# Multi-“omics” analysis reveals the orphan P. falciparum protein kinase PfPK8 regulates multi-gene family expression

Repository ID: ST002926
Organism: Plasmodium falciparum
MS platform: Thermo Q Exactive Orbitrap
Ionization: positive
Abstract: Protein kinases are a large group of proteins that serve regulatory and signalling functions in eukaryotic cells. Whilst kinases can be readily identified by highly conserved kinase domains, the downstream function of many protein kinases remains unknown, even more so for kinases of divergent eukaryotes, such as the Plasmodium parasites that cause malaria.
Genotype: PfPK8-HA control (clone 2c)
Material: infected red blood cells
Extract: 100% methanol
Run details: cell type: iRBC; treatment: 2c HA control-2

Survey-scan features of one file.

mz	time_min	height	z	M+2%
216.179	12.33	1.1e5	-	-
152.068	12.35	3.2e5	-	-
376.137	12.35	2.0e5	-	-
320.091	12.35	1.4e5	-	-
248.076	12.35	1.3e5	-	-
163.060	12.36	2.9e5	-	-
143.045	12.36	2.7e5	-	-
402.145	12.36	1.9e5	-	-
221.175	12.36	1.2e5	-	-
556.236	12.36	1.1e5	-	-
212.112	12.40	9.7e5	-	-
130.095	12.40	7.2e5	-	-
428.178	12.40	6.3e5	1	-
348.774	12.40	1.8e5	-	-
132.091	12.40	1.6e5	-	-
131.083	12.40	1.5e5	-	-
226.144	12.40	1.2e5	-	-
118.077	12.41	1.1e6	-	-
173.092	12.41	1.0e6	-	-
130.076	12.41	9.1e5	-	-
118.093	12.41	7.0e5	-	-
118.098	12.41	5.5e5	-	-
340.215	12.41	5.4e5	2	-
130.100	12.41	4.3e5	-	-
212.074	12.41	3.1e5	-	-
260.197	12.41	2.7e5	-	-
120.090	12.41	1.8e5	-	-
300.130	12.41	1.6e5	-	-
437.133	12.41	1.2e5	-	-
183.101	12.41	1.1e5	-	-
364.136	12.43	4.0e5	-	-
633.262	12.43	3.6e5	1	-
162.050	12.43	1.7e5	-	-
198.097	12.43	1.5e5	-	-
298.150	12.43	1.3e5	-	-
198.089	12.45	2.1e5	-	-
312.165	12.45	1.1e5	-	-
574.095	12.46	3.1e5	-	-
304.150	12.46	2.3e5	-	-
234.108	12.48	5.5e5	1	-
140.068	12.48	5.2e5	-	-
244.129	12.49	6.9e5	-	-
235.164	12.49	6.8e5	1	-
118.120	12.49	1.5e5	-	-
344.091	12.51	8.1e5	1	-
135.113	12.51	1.5e5	-	-
370.172	12.51	1.5e5	-	-
118.095	12.53	9.8e5	-	-
340.204	12.53	2.2e5	-	-
212.078	12.53	1.9e5	-	-
119.083	12.53	1.6e5	-	-
453.411	12.53	1.5e5	-	-
212.068	12.53	1.3e5	-	-
118.054	12.53	1.2e5	-	-
318.130	12.54	4.2e5	1	-
147.076	12.54	2.5e5	-	-
129.055	12.54	1.4e5	-	-
201.016	12.54	1.4e5	-	-
440.143	12.56	1.6e5	-	-
448.050	12.57	2.4e5	-	-
458.188	12.57	1.5e5	-	-
118.095	12.59	4.4e5	-	-
496.204	12.59	1.5e5	-	-
338.050	12.62	3.7e5	-	-
553.059	12.62	3.3e5	-	-
179.040	12.62	1.6e5	-	-
340.191	12.62	1.4e5	-	-
980.077	12.62	1.3e5	-	-
290.160	12.62	1.3e5	-	-
503.052	12.62	1.1e5	-	-
552.059	12.64	3.4e5	-	-
340.225	12.64	3.1e5	-	-
554.056	12.64	3.1e5	1	42
340.047	12.64	3.0e5	-	-
707.075	12.64	2.8e5	-	-
873.074	12.64	2.7e5	1	-
497.059	12.64	2.3e5	-	-
116.053	12.64	2.2e5	-	-
1192.090	12.64	2.2e5	-	-
1194.088	12.64	2.2e5	1	-
550.063	12.64	2.1e5	-	-
721.054	12.64	1.9e5	-	-
136.062	12.64	1.7e5	-	-
393.050	12.64	1.5e5	-	-
302.899	12.64	1.4e5	-	-
285.047	12.64	1.4e5	-	-
351.251	12.64	1.2e5	-	-
213.178	12.64	1.1e5	-	-
226.144	12.64	1.1e5	-	-
709.072	12.65	1.1e6	1	-
446.053	12.65	3.5e5	-	-
499.056	12.65	3.5e5	-	-
227.677	12.65	2.4e5	-	-
551.061	12.65	2.4e5	-	-
1114.581	12.65	1.1e5	-	-
203.102	12.67	6.5e5	-	-
116.057	12.67	4.8e5	-	-
501.053	12.67	2.6e5	-	-
1196.084	12.67	2.4e5	1	79
207.076	12.67	2.0e5	-	-
177.091	12.67	1.8e5	-	-
132.065	12.67	1.8e5	-	-
177.043	12.67	1.6e5	-	-
871.076	12.67	1.4e5	-	-
442.059	12.67	1.3e5	-	-
342.044	12.67	1.1e5	-	-
391.053	12.67	1.1e5	-	-
186.136	12.67	1.1e5	-	-
116.074	12.69	1.1e6	-	-
875.070	12.69	2.1e5	1	-
872.076	12.69	2.0e5	-	-
607.059	12.69	1.8e5	-	-
462.350	12.69	1.5e5	-	-
277.731	12.69	1.4e5	-	-
981.073	12.69	1.2e5	-	-
1190.090	12.69	1.1e5	-	-
314.280	12.69	1.1e5	-	-
322.107	12.70	2.9e5	-	-
444.056	12.70	2.8e5	-	-
336.053	12.70	1.6e5	-	-
605.062	12.70	1.4e5	-	-
438.127	12.70	1.2e5	-	-
116.102	12.72	2.8e5	-	-
327.158	12.72	2.7e5	-	-
163.071	12.73	1.4e5	-	-
203.139	12.73	1.3e5	-	-
231.134	12.75	5.7e5	-	-
117.068	12.75	4.1e5	-	-
224.128	12.75	3.8e5	-	-
194.118	12.75	3.0e5	-	-
324.068	12.75	2.0e5	-	-
441.343	12.75	1.9e5	-	-
530.252	12.75	1.7e5	-	-
376.146	12.75	1.6e5	-	-
204.123	12.75	1.5e5	-	-
340.092	12.75	1.4e5	-	-
606.062	12.75	1.2e5	-	-
277.103	12.76	6.0e5	-	-
262.128	12.76	4.7e5	-	-
332.562	12.76	3.9e5	2	-
345.046	12.76	3.8e5	-	-
212.073	12.76	2.2e5	-	-
669.179	12.76	2.0e5	-	-
453.275	12.76	1.7e5	-	-
155.107	12.76	1.3e5	-	-
196.133	12.76	1.2e5	-	-
504.137	12.80	1.4e5	-	-
412.305	12.80	1.3e5	-	-
231.098	12.81	8.6e5	-	-
178.071	12.81	5.1e5	-	-
274.092	12.81	3.2e5	-	-
342.129	12.81	2.3e5	-	-
116.086	12.81	1.8e5	-	-
110.071	12.81	1.6e5	-	-
313.248	12.81	1.6e5	-	-
718.021	12.81	1.5e5	-	-
297.144	12.81	1.4e5	-	-
134.045	12.81	1.3e5	-	-
276.144	12.81	1.2e5	-	-
193.122	12.81	1.2e5	-	-
129.055	12.81	1.2e5	-	-
247.092	12.83	5.4e5	-	-
172.133	12.83	2.9e5	-	-
292.103	12.83	2.1e5	-	-
349.766	12.83	1.6e5	-	-
241.155	12.83	1.6e5	-	-
247.129	12.83	1.5e5	-	-
352.117	12.83	1.2e5	-	-
165.076	12.83	1.2e5	-	-
340.215	12.84	5.1e5	-	-
360.140	12.84	4.1e5	1	-
395.177	12.84	3.4e5	-	-
327.088	12.84	2.1e5	-	-
100.112	12.84	2.0e5	-	-
493.214	12.84	1.6e5	-	-
182.064	12.86	5.3e5	-	-
182.103	12.86	1.9e5	-	-
462.348	12.86	1.6e5	-	-
182.108	12.86	1.3e5	-	-
189.123	12.87	2.2e5	-	-
416.106	12.87	2.1e5	-	-
265.085	12.87	2.1e5	-	-
204.098	12.87	1.4e5	-	-
419.315	12.87	1.1e5	-	-
285.241	12.87	1.1e5	-	-
123.044	12.89	4.8e5	-	-
400.133	12.89	3.8e5	1	-
364.158	12.89	3.5e5	1	-
340.225	12.89	3.1e5	-	-
119.049	12.89	2.7e5	-	-
314.085	12.89	1.3e5	-	-
182.055	12.89	1.3e5	-	-
374.238	12.90	9.5e5	-	-
182.068	12.90	4.4e5	-	-
559.224	12.90	3.6e5	1	-
473.174	12.90	1.7e5	-	-
242.019	12.90	1.5e5	-	-
458.177	12.90	1.1e5	-	-
253.079	12.92	1.5e5	-	-
375.222	12.94	2.3e5	1	-
433.167	12.94	1.1e5	-	-
220.037	12.95	8.0e5	1	-
147.044	12.95	3.8e5	-	-
226.045	12.95	3.6e5	-	-
385.137	12.95	3.5e5	-	-
340.203	12.95	2.8e5	2	-
358.160	12.95	2.3e5	-	-
393.168	12.95	2.0e5	-	-
178.107	12.95	1.7e5	-	-
143.070	12.95	1.6e5	-	-
322.187	12.95	1.2e5	-	-
212.067	12.95	1.2e5	-	-
333.063	12.95	1.1e5	-	-
216.179	12.95	1.1e5	-	-
349.117	12.97	6.6e5	1	-
340.303	12.97	5.2e5	2	-
235.172	12.97	2.0e5	-	-
453.411	12.97	1.9e5	-	-
212.078	12.97	1.8e5	-	-
215.043	12.97	1.6e5	-	-
183.078	12.97	1.1e5	-	-
195.065	12.97	1.1e5	-	-
686.097	12.98	1.3e5	-	-
474.102	12.98	1.2e5	-	-
389.254	12.98	1.1e5	-	-
300.706	12.98	1.1e5	-	-
177.086	13.00	7.9e5	1	-
199.069	13.00	4.8e5	-	-
234.077	13.00	3.9e5	-	-
476.271	13.00	1.3e5	-	-
414.162	13.02	2.3e5	-	-
159.076	13.02	2.1e5	-	-
147.065	13.02	2.0e5	-	-
217.068	13.02	1.8e5	-	-
193.082	13.02	1.3e5	-	-
256.081	13.04	9.9e5	1	-
440.262	13.04	2.5e5	-	-
130.966	13.04	1.9e5	-	-
357.213	13.04	1.7e5	-	-
124.039	13.04	1.5e5	-	-
220.634	13.05	2.5e5	-	-
100.112	13.07	1.9e5	-	-
320.091	13.08	5.8e5	1	-
296.085	13.08	2.4e5	-	-
229.154	13.08	2.2e5	-	-
313.114	13.08	2.2e5	-	-
434.208	13.08	1.7e5	-	-
340.303	13.10	3.8e5	-	-
666.132	13.10	3.3e5	1	-
342.073	13.10	2.3e5	-	-
358.047	13.10	1.3e5	-	-
268.069	13.10	1.1e5	-	-
270.120	13.12	7.0e5	1	-
252.095	13.12	2.9e5	-	-
441.201	13.13	3.3e5	1	-
366.132	13.13	1.7e5	-	-
257.066	13.17	5.7e5	2	-
340.215	13.17	4.7e5	2	-
348.774	13.17	2.7e5	-	-
340.316	13.17	2.4e5	2	-
514.129	13.17	1.9e5	-	-
453.276	13.17	1.6e5	-	-
163.075	13.17	1.2e5	-	-
325.066	13.17	1.1e5	-	-
489.266	13.18	5.9e5	-	-
648.121	13.18	4.5e5	1	-
245.186	13.18	2.9e5	-	-
307.213	13.18	1.2e5	-	-
472.251	13.20	3.7e5	1	-
513.126	13.22	7.2e5	-	-
200.176	13.23	8.6e5	1	-
664.116	13.23	6.4e5	1	-
324.565	13.23	2.8e5	-	-
129.102	13.23	2.1e5	-	-
340.327	13.23	1.4e5	-	-
302.565	13.23	1.3e5	-	-
290.135	13.23	1.2e5	-	-
162.112	13.25	5.7e5	-	-
160.133	13.25	4.5e5	-	-
518.246	13.25	3.2e5	1	-
263.087	13.25	2.8e5	-	-
276.196	13.25	1.8e5	-	-
352.055	13.25	1.8e5	-	-
512.282	13.25	1.5e5	-	-
213.160	13.25	1.4e5	-	-
540.228	13.25	1.2e5	-	-
322.107	13.25	1.2e5	-	-
550.236	13.25	1.2e5	1	-
146.117	13.27	6.6e5	-	-
308.077	13.27	1.4e5	-	-
188.035	13.28	1.6e5	-	-
495.102	13.32	2.1e5	-	-
255.095	13.33	2.4e5	-	-
204.009	13.33	1.1e5	-	-
490.249	13.35	2.2e5	-	-
219.026	13.35	2.0e5	-	-
861.359	13.35	1.2e5	-	-
203.053	13.37	5.4e5	-	-
146.980	13.37	3.4e5	-	-
340.204	13.37	1.9e5	-	-
768.121	13.37	1.5e5	-	-
303.068	13.37	1.4e5	-	-
311.124	13.39	1.4e5	-	-
519.178	13.39	1.4e5	-	-
446.261	13.40	6.0e5	1	-
632.288	13.40	5.4e5	1	-
654.270	13.40	2.7e5	1	-
331.076	13.40	2.5e5	-	-
214.101	13.40	2.2e5	-	-
474.123	13.40	1.9e5	-	-
453.396	13.40	1.4e5	-	-
479.271	13.40	1.3e5	-	-
637.155	13.40	1.2e5	-	-
340.796	13.40	1.2e5	-	-
327.142	13.42	1.5e5	-	-
314.280	13.42	1.5e5	-	-
362.166	13.42	1.3e5	-	-
275.160	13.43	2.1e5	-	-
220.093	13.43	1.6e5	-	-
198.097	13.45	9.3e5	-	-
180.087	13.45	7.4e5	-	-
223.634	13.45	3.3e5	-	-
145.049	13.45	2.4e5	-	-
261.119	13.45	1.4e5	-	-
677.134	13.47	2.0e5	-	-
392.033	13.47	1.9e5	-	-
269.074	13.47	1.6e5	-	-
386.026	13.48	3.7e5	-	-
123.040	13.48	1.3e5	-	-
285.048	13.50	1.3e5	-	-
309.049	13.50	1.2e5	-	-
755.099	13.50	1.2e5	-	-
1024.195	13.50	1.1e5	-	-
308.128	13.51	1.3e5	-	-
98.984	13.51	1.2e5	-	-
733.087	13.51	1.2e5	-	-
156.077	13.53	4.2e5	-	-
250.048	13.53	3.9e5	-	-
308.053	13.53	2.6e5	-	-
212.074	13.53	2.6e5	-	-
340.314	13.53	2.5e5	-	-
571.308	13.53	2.1e5	-	-
100.112	13.53	1.9e5	-	-
237.063	13.53	1.7e5	-	-
113.060	13.53	1.3e5	-	-
162.076	13.53	1.3e5	-	-
132.965	13.53	1.2e5	-	-
820.181	13.53	1.2e5	-	-
127.075	13.53	1.1e5	-	-
411.065	13.53	1.1e5	-	-
559.158	13.55	1.2e6	1	9
426.048	13.55	6.2e5	-	-
1042.196	13.55	5.7e5	1	-
655.154	13.55	5.4e5	1	-
97.029	13.55	3.6e5	-	-
245.149	13.55	2.4e5	-	-
136.056	13.55	2.3e5	-	-
274.187	13.55	1.6e5	-	-
758.564	13.55	1.3e5	-	-
97.025	13.55	1.3e5	-	-
586.168	13.55	1.1e5	-	-
717.115	13.56	6.1e5	1	-
344.066	13.56	3.6e5	-	-
732.192	13.56	3.5e5	1	-
247.128	13.56	2.8e5	-	-
134.027	13.56	2.5e5	-	-
193.068	13.56	2.4e5	-	-
1064.175	13.56	2.1e5	-	-
87.016	13.56	2.0e5	-	-
316.150	13.56	1.6e5	-	-
362.076	13.56	1.6e5	-	-
220.081	13.56	1.4e5	-	-
596.216	13.58	4.4e5	-	-
814.686	13.58	1.9e5	-	-
144.982	13.59	7.4e5	-	-
452.359	13.59	1.5e5	-	-
186.136	13.59	1.1e5	-	-
388.128	13.61	2.5e5	-	-
342.166	13.61	2.0e5	-	-
427.047	13.61	1.8e5	-	-
348.756	13.61	1.2e5	-	-
211.133	13.61	1.1e5	-	-
318.130	13.61	1.1e5	-	-
489.266	13.63	1.2e6	1	-
407.110	13.63	2.7e5	-	-
481.246	13.63	1.1e5	-	-
348.116	13.64	5.9e5	-	-
340.303	13.64	4.3e5	-	-
303.166	13.64	3.8e5	-	-
385.181	13.64	2.7e5	-	-
340.203	13.64	2.2e5	-	-
334.259	13.64	1.4e5	-	-
624.165	13.64	1.1e5	-	-
315.059	13.66	3.3e5	-	-
413.177	13.66	2.0e5	-	-
100.112	13.66	1.9e5	-	-
347.248	13.66	1.8e5	-	-
247.104	13.66	1.7e5	-	-
259.093	13.66	1.7e5	-	-
150.027	13.66	1.1e5	-	-
